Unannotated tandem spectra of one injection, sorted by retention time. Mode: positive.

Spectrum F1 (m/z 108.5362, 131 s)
87.0046/14
89.5084/7
96.0096/18
98.5122/100

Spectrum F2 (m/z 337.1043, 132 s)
147.0475/4
181.0839/5
182.0990/4
187.1038/4
189.1673/4
196.1065/4
214.1267/4
216.0994/4
226.1234/6
243.0135/4
244.0574/4
262.1399/4
264.0611/5
269.0972/7
270.1052/4
274.1408/7
275.0991/4
288.9842/4
294.9132/4
297.0644/4
304.0759/8
312.9292/9
317.9138/4
318.1690/4
319.9321/4
320.1810/8
330.9325/7
337.1049/100

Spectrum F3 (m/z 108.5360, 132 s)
86.0059/41
87.0035/100
99.0159/23
106.0152/23

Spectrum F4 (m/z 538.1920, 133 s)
106.0646/11
110.9774/12
119.0497/18
134.0597/13
150.0880/29
152.0558/15
152.0702/18
170.0778/33
181.0514/15
207.0659/58
213.0770/28
214.0719/10
251.1024/9
281.0805/11
313.0938/12
395.4777/13
401.6814/9
489.4914/14
498.4914/15
507.5040/45
510.0034/22
517.7993/10
518.1972/31
518.9761/19
519.2153/9
520.1845/15
536.2006/17
538.1981/100

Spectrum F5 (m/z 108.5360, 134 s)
87.0051/100
96.0079/28
97.9907/19

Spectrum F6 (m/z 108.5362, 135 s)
77.0002/17
86.9832/17
87.0018/63
95.9264/13
96.0096/100
99.0015/23

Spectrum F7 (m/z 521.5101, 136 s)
85.0287/15
145.0245/19
157.1102/21
161.0114/19
175.0394/20
177.0535/100
179.0778/18
193.0463/19
199.0495/17
204.0651/15
207.0611/25
213.0758/79
258.1121/22
263.0910/15
276.1181/19
325.1005/19
355.1121/31
357.1493/16
363.1435/15
373.1283/45
412.9669/18
453.9575/24
498.4963/54
505.1546/17
507.4948/96
507.9979/42
518.1996/19
519.2092/16

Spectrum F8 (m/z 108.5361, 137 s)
83.9773/25
87.0053/100
96.0114/83
100.1030/20
105.0108/55

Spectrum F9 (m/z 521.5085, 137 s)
109.0329/15
111.0787/14
145.0290/16
163.0459/14
177.0578/49
178.0567/20
187.0417/14
191.0624/14
213.0754/100
214.0846/26
229.0869/17
247.9271/18
260.0504/15
286.0668/30
289.9487/14
373.1234/24
377.9587/14
388.4741/16
391.1391/19
401.4846/16
474.1972/15
496.4293/16
498.4788/25
498.7525/16
501.6112/18
507.5012/71
507.9700/16
508.5101/18

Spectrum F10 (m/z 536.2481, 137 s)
121.0282/17
121.0667/19
122.0338/9
152.1076/19
160.0766/10
192.1467/8
195.0662/18
205.0848/8
209.1530/8
213.0761/47
214.0878/16
215.0856/9
223.0534/8
223.0952/84
224.0979/10
267.0724/9
380.9437/10
385.1454/16
413.0697/8
429.8689/9
447.8576/8
452.8063/9
454.0609/7
479.0860/9
489.3787/8
518.2291/8
519.1401/9
536.2473/100

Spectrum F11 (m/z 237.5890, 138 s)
126.0217/1
127.0328/45
129.0290/1
131.0485/5
132.0522/1
135.0708/2
143.0121/2
143.0325/3
145.0664/2
147.0421/7
147.0844/3
155.0851/4
161.1303/1
174.8047/2
175.0397/23
185.0976/3
186.1054/39
187.0367/4
187.1065/8
193.0796/2
197.0643/2
203.0702/100
204.0742/13
204.9294/2
222.0815/2
227.0775/2
230.0939/38
231.1011/5

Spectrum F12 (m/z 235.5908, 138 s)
125.0145/4
127.0315/38
129.0723/4
143.0305/4
147.0421/5
155.0855/10
167.0851/9
168.0575/7
170.0730/6
171.0680/5
175.0403/30
182.0741/7
183.0822/11
184.0789/4
185.0970/28
186.1058/46
187.0347/5
199.0437/4
201.1670/8
203.0714/100
204.0737/14
206.9714/4
211.0729/28
227.0695/11
229.0296/4
229.0876/7
230.0919/50
231.1013/5

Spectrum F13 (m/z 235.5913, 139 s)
121.0276/7
125.9153/6
126.0228/18
127.0307/21
128.0360/10
153.0662/7
167.0749/5
169.0672/8
170.0723/9
171.0753/6
175.0360/20
182.0716/8
183.0798/21
184.0601/9
184.0802/7
185.0995/41
186.1055/39
187.0381/13
187.1034/8
193.0683/7
197.0539/8
198.0724/5
203.0700/100
204.0731/6
211.0762/29
229.0919/24
230.0946/59
231.9317/6

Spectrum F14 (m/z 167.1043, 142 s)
84.9594/74
85.9631/4
95.0494/6
102.9707/10
120.9802/6
125.9876/15
143.9950/46
152.0344/10
162.0100/18
167.1042/100

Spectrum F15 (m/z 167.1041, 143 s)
84.9593/100
102.9695/19
109.0612/7
111.9713/7
113.0584/10
120.9774/10
123.0776/4
125.9842/47
139.0563/9
143.9741/9
144.0002/17
144.9987/8
162.0082/25
167.1024/29

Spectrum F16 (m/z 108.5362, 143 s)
87.0044/54
96.0099/29
98.5111/100
98.5710/7
106.5401/13

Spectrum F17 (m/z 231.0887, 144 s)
95.0859/18
131.0482/25
134.0564/15
137.0278/27
142.0773/21
142.9509/18
147.0408/24
153.0438/15
157.0983/18
159.0456/29
160.0438/12
162.0210/16
167.0610/24
170.0778/21
176.9923/16
181.0819/14
186.1066/18
188.0397/35
188.0787/18
195.8740/24
200.0820/15
212.1998/15
214.0585/18
216.9810/18
222.0983/37
229.0744/16
229.1458/15
231.0895/100

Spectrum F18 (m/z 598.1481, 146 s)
198.0870/9
207.0647/19
236.1520/9
249.1211/12
261.0428/9
294.1079/13
313.0736/56
315.0820/11
325.1654/9
326.0546/10
331.0745/15
337.1065/25
346.6934/12
355.0851/11
365.0631/15
367.0811/14
369.0299/9
397.1145/9
405.0468/27
416.1212/9
433.1105/22
434.1143/19
435.0625/10
455.1002/36
489.0682/12
579.1798/31
580.1661/12
598.1511/100

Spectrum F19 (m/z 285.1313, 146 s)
114.0916/14
121.0279/20
151.0400/32
169.2088/16
171.0788/12
173.0423/18
181.0119/13
183.0677/13
184.9820/17
199.0605/16
203.0428/32
206.0249/21
210.0526/12
210.9237/11
216.1881/11
224.0630/14
226.0584/14
242.9396/22
243.0480/36
244.9245/13
260.9322/22
261.9142/14
262.9347/11
264.9715/14
271.0290/14
272.0537/14
278.9984/15
285.1328/100

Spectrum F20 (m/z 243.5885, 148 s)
105.0304/29
108.0674/14
109.0977/16
117.0698/17
128.0580/17
131.0475/16
135.0567/16
141.0415/19
144.0468/16
145.0635/21
155.0842/17
158.0327/17
159.0461/44
170.0122/17
173.0626/42
177.0503/24
183.0573/38
185.0559/19
185.1005/29
186.0322/45
187.0351/17
189.0551/72
201.0540/100
201.0960/17
216.0752/14
219.0632/38
221.0661/33
222.0974/17

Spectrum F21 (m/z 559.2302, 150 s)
119.0453/6
121.1007/7
134.0643/6
147.0499/10
153.0544/6
160.0758/36
175.0396/12
177.0629/6
183.0801/8
187.0412/6
191.1139/15
194.1238/6
207.0661/68
208.0711/17
209.0686/5
314.9814/6
329.1547/6
337.0982/6
411.8693/6
453.0817/6
529.7729/6
532.7875/6
537.8920/6
540.0314/6
556.1462/6
557.1339/7
557.6206/6
559.2335/100

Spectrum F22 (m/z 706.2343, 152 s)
307.0573/5
325.0723/9
334.0753/3
348.1213/6
360.1291/6
361.1039/11
378.1376/13
379.1204/5
396.1386/14
397.1428/5
403.1229/5
409.0891/4
420.1435/4
440.1382/18
441.1364/7
445.1273/6
463.1409/4
464.1369/4
481.1470/4
498.1764/16
499.1855/5
532.1727/3
542.1705/12
543.1777/5
560.1880/13
561.1776/4
586.1894/4
706.2311/100

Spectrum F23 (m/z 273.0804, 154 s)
95.0149/10
115.0550/10
137.0068/15
144.0764/12
161.1004/9
164.8655/11
171.0685/10
172.0760/18
181.0984/9
186.9902/9
191.0364/9
198.9128/11
202.0871/100
203.0916/9
211.0044/13
223.0716/13
224.1130/10
229.0979/13
234.9546/55
242.0483/11
243.9196/9
251.0886/13
252.1016/10
252.9610/18
256.1320/38
266.0611/11
266.9762/9
269.9226/21

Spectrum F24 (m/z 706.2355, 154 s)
138.8238/12
207.0819/10
259.0751/15
269.7438/8
360.1163/10
364.0000/12
373.1120/9
378.1245/14
391.0921/13
396.1433/12
420.1510/9
440.1355/18
441.8378/9
463.1811/9
467.1156/12
481.8811/11
498.1748/20
499.1674/16
500.2110/9
542.1719/9
560.1851/22
561.1727/13
608.9791/10
617.0874/13
656.3405/10
676.8461/10
703.5782/9
706.2327/100

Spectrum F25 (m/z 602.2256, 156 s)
136.0381/5
146.9790/5
175.0387/12
190.0877/20
217.0567/6
217.0933/6
221.0756/6
234.1122/100
235.1148/14
255.0937/6
314.9820/7
356.9833/6
396.1655/14
421.1225/7
428.8432/6
431.1627/7
434.8405/6
452.2818/6
455.0868/6
455.4079/6
478.0742/6
510.9544/6
519.9176/6
536.5055/7
548.1565/6
575.9489/6
600.2150/9
602.2246/61

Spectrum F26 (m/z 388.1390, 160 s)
147.1174/9
163.0397/9
168.1120/11
171.0566/9
175.0370/10
200.0793/10
235.1553/12
241.0188/9
251.0678/10
256.0349/12
258.0365/14
260.9219/11
263.0450/10
271.0515/12
286.0410/18
301.0599/47
302.0576/15
308.0728/13
316.0806/67
317.0840/20
322.0445/10
327.0074/12
327.1142/10
336.8924/15
346.8697/9
382.9161/9
386.1741/14
388.1417/100

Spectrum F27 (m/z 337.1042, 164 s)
171.0846/4
175.0384/7
183.0689/4
190.1139/4
197.0147/4
202.0130/4
219.0526/3
237.0831/4
241.0371/4
248.9993/4
257.0100/5
262.0757/4
267.0168/7
274.0599/4
276.9187/7
282.2652/4
286.9000/3
293.0543/3
295.0808/5
295.9218/4
305.0817/4
315.0938/15
316.0897/4
321.1293/4
324.0917/4
328.0202/5
334.6792/6
337.1016/100

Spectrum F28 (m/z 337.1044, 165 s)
81.0673/3
184.9948/2
190.9185/2
192.0334/2
205.0393/2
207.0643/3
209.0679/2
219.0199/2
231.0029/2
231.0961/2
233.0852/2
251.0540/2
255.0309/3
257.9737/2
262.0172/2
277.9219/2
278.0898/2
299.9208/2
304.0015/2
306.1127/2
309.3285/2
314.9360/2
315.0957/14
318.0712/2
330.9367/4
333.1411/2
335.0603/2
337.1029/100

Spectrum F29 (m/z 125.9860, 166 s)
84.9595/100
102.9685/16

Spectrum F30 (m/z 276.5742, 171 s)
119.0509/9
129.0558/6
147.0439/10
161.0120/12
175.0399/36
179.0210/9
180.0785/6
185.0111/11
198.9281/6
203.0241/29
204.0359/6
207.0650/100
208.0651/9
213.0438/6
219.0175/7
221.0302/10
222.0468/32
231.0474/8
232.0501/5
234.9571/7
237.0294/13
242.0392/6
245.0485/6
255.0393/6
256.0640/19
257.9683/13
263.0429/8
265.0811/56

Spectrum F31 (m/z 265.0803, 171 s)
85.0266/79
124.9875/35
130.0601/29
143.0035/55
147.0438/36
158.0683/37
161.0124/55
161.0370/30
173.0799/34
175.0387/83
177.0041/29
179.0696/29
188.0821/50
189.0083/44
201.0939/35
203.0674/39
207.0655/100
213.0416/41
217.0894/32
219.0273/36
219.1005/33
221.9410/34
222.0467/92
230.0668/30
237.0234/36
241.0943/43
256.0661/34
263.0987/34

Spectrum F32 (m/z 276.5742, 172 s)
124.9932/11
129.0556/8
135.1153/8
142.9985/13
147.0410/12
148.0445/9
175.0374/32
191.0407/14
192.0465/9
203.0204/27
203.0673/10
207.0123/9
207.0652/100
208.0702/21
217.9437/8
221.0345/17
222.0484/40
223.0501/12
229.9977/12
234.9528/64
235.9531/24
237.0259/17
245.0401/11
246.0339/14
252.9588/19
256.0626/55
265.0802/50
266.1090/10

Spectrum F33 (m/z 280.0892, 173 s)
113.8703/11
145.0267/8
145.0467/8
158.0600/8
170.9950/8
177.0478/8
178.0598/17
179.0749/8
182.9982/10
192.0522/8
209.0747/8
215.0722/9
218.9923/11
219.0160/26
219.0645/8
232.9331/7
233.1059/10
234.0881/9
237.0311/13
241.0114/12
243.1758/8
245.0961/7
247.0815/8
255.0469/18
266.9961/8
270.0439/8
272.0590/9
280.0870/100

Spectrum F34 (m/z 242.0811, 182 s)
81.0716/24
105.0338/20
106.8537/13
128.9796/29
131.0507/33
133.0974/26
139.1065/20
158.9574/24
158.9983/41
161.0631/23
161.1304/95
162.0166/24
165.0872/14
171.0452/17
173.0119/22
177.0082/17
177.1292/18
181.0520/22
187.0396/29
189.0531/100
190.0628/26
191.0273/31
195.0160/27
201.0501/27
208.0865/20
209.0110/19
215.0663/46
219.0794/22

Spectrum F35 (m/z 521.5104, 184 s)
147.0442/6
149.0499/5
175.0323/11
179.0706/8
207.0652/100
208.0671/14
217.0815/6
272.0669/6
315.1112/5
342.3758/5
369.1187/14
370.0820/5
374.4340/5
393.1031/5
399.7903/5
407.2342/6
412.0115/5
447.0760/5
471.3205/5
477.0968/5
486.2752/8
491.6750/5
498.1168/6
498.4928/15
499.0700/5
505.4120/6
507.4933/12
508.0111/5

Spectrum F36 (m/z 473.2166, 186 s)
121.0647/30
133.0694/13
161.0620/38
177.0543/16
183.0879/13
184.9731/13
204.1820/22
209.1307/17
229.0829/20
241.0434/14
242.1103/15
243.1051/15
247.1043/16
251.1642/15
265.1061/16
283.0966/20
297.0852/16
353.1385/19
367.1873/33
369.2127/15
393.0964/14
393.1152/14
413.1922/18
414.2031/27
414.9091/16
427.2108/19
455.1970/19
473.2237/100

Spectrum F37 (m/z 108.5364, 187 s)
87.0038/100
95.0292/37
96.0089/61
98.0152/44

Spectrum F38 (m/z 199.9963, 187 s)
97.0653/14
106.9910/11
124.9837/10
125.0015/9
130.0869/16
133.0170/15
145.1002/8
146.9613/12
157.9514/12
157.9937/7
158.9688/19
168.0448/21
168.9640/8
174.9666/8
175.0318/14
176.0066/19
176.0474/12
176.9782/63
177.0476/14
178.9797/9
179.0258/17
180.9473/9
186.0530/25
189.0531/10
194.9905/16
197.0528/14
199.9978/100

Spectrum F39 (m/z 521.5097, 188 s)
95.0120/3
105.0327/20
106.0379/3
147.0456/4
174.1077/4
176.0761/4
207.0636/12
213.0549/3
229.0863/10
234.0869/3
246.9169/3
254.1167/100
255.1214/13
257.0938/3
294.1475/4
308.1258/4
327.8726/4
347.0182/3
386.8961/4
398.3778/6
483.1059/4
492.5479/3
498.4905/7
498.6646/5
499.2400/4
507.4959/15
507.9996/5
512.1844/3

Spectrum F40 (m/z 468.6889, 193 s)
119.0852/6
130.0645/33
160.1180/5
179.0074/7
216.0669/6
219.1741/5
237.0821/6
252.0288/6
260.1437/6
269.0529/7
271.0526/12
289.0518/32
304.0774/18
305.0832/13
342.1346/6
348.1410/7
357.3023/6
386.3757/6
414.9183/7
425.1642/6
426.1833/6
438.1870/6
448.8794/6
454.6921/6
461.1702/7
466.1357/26
467.1327/10
468.6864/100

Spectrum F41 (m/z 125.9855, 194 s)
81.0329/6
84.9605/100
109.0267/8

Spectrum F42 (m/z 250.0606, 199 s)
83.0512/6
85.0277/7
95.0857/6
97.0277/11
109.0280/6
115.9741/6
127.0378/10
135.1159/8
147.1075/7
153.0512/8
156.9563/6
171.0526/11
175.0531/6
176.0283/7
178.1105/7
178.9818/6
184.0573/9
195.9963/7
198.0429/7
204.9807/6
207.0621/6
208.1075/8
228.0634/17
234.9512/8
236.0429/7
238.1100/7
241.0773/11
250.0605/100

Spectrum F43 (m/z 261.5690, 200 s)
95.0851/6
112.9914/9
113.1375/8
147.0204/5
153.0493/5
154.0375/7
161.0111/6
172.0776/5
172.9683/6
177.0068/7
179.1488/5
180.0752/14
180.9791/5
181.0573/5
193.0182/8
195.1022/8
198.0230/6
206.0528/5
210.9207/5
216.0398/6
218.0538/5
219.0643/7
230.0507/5
241.0504/13
243.1019/5
250.0593/100
251.0599/5
254.0513/6

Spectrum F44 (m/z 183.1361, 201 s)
97.9564/5
97.9662/6
113.9641/14
125.9875/8
133.9821/12
134.1263/4
156.9630/7
158.9669/8
159.9660/34
161.0357/9
170.0369/4
172.9634/6
176.9792/17
177.9837/5
179.0462/8
183.1357/100

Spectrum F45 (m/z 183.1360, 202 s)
97.9648/11
113.9643/41
135.9786/11
138.9661/7
141.9600/58
142.9837/28
143.0473/9
158.9695/12
159.9694/32
161.0400/10
163.9636/5
170.0381/16
174.9743/8
176.9790/21
183.1355/100

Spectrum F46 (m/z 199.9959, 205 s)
106.9917/17
125.0031/23
132.9544/10
145.9433/10
156.8049/7
156.8389/11
157.1441/12
157.9602/22
158.9678/7
171.9687/17
172.9622/11
174.9738/5
175.9726/57
176.0090/29
176.9807/24
182.1161/13
182.9430/8
184.0875/8
187.0187/11
188.9749/18
194.0499/16
194.9875/39
199.9971/100

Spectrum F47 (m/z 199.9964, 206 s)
97.0632/6
140.9563/10
142.0190/8
143.0489/10
145.1007/19
158.0047/39
158.9591/20
159.9718/8
169.0887/5
174.9764/9
176.0116/19
176.0490/17
176.9819/100
177.0158/9
177.1262/9
181.9869/13
186.0481/15
194.9899/11
199.9957/60

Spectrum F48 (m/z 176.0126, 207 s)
106.9310/55
135.0667/33
139.0524/62
150.0190/100
157.9838/45
158.0065/75
158.0782/20
159.0523/51
167.0240/44
176.0152/95

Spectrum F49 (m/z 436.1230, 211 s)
105.0323/3
134.0590/3
147.0381/2
173.0607/3
183.0301/3
185.0499/2
224.0870/2
230.0023/3
231.0166/4
234.0948/3
261.1834/3
270.0822/3
272.1395/3
273.0988/3
274.0716/100
275.0694/12
290.6844/4
302.0900/3
303.0406/3
304.0123/3
310.1360/2
356.8657/3
362.0770/3
374.9014/3
384.1516/3
399.1445/2
418.0823/3
432.9028/3

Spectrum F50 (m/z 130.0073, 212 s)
78.9971/48
88.9521/16
97.0087/100
102.0131/18
103.9943/21
116.0061/27
118.0161/16
119.0130/23
120.0249/18
125.9785/19
127.0171/67
130.0088/13

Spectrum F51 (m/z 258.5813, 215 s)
101.0560/12
105.0690/15
116.1476/11
123.0406/13
125.0951/12
157.0615/11
159.0382/16
171.0211/20
182.0641/13
183.0821/24
198.8410/12
202.0291/13
205.0502/69
213.0794/20
216.0417/11
217.0506/28
227.9264/18
228.0699/11
229.0545/35
229.9648/15
234.9470/93
236.9487/26
237.9509/18
241.0931/13
247.0717/18
248.0711/13
252.9485/100
256.0753/13

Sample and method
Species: Citrus sinensis
Instrument: maXis 4G
Preparation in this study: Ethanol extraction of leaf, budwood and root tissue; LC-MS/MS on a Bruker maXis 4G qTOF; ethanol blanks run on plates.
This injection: extract: ethanol; setting: orchard grove; disease rating: 0.5; strain: Parson Brown scion; genotype: rootstock Sour Orange; material: Roots
Study: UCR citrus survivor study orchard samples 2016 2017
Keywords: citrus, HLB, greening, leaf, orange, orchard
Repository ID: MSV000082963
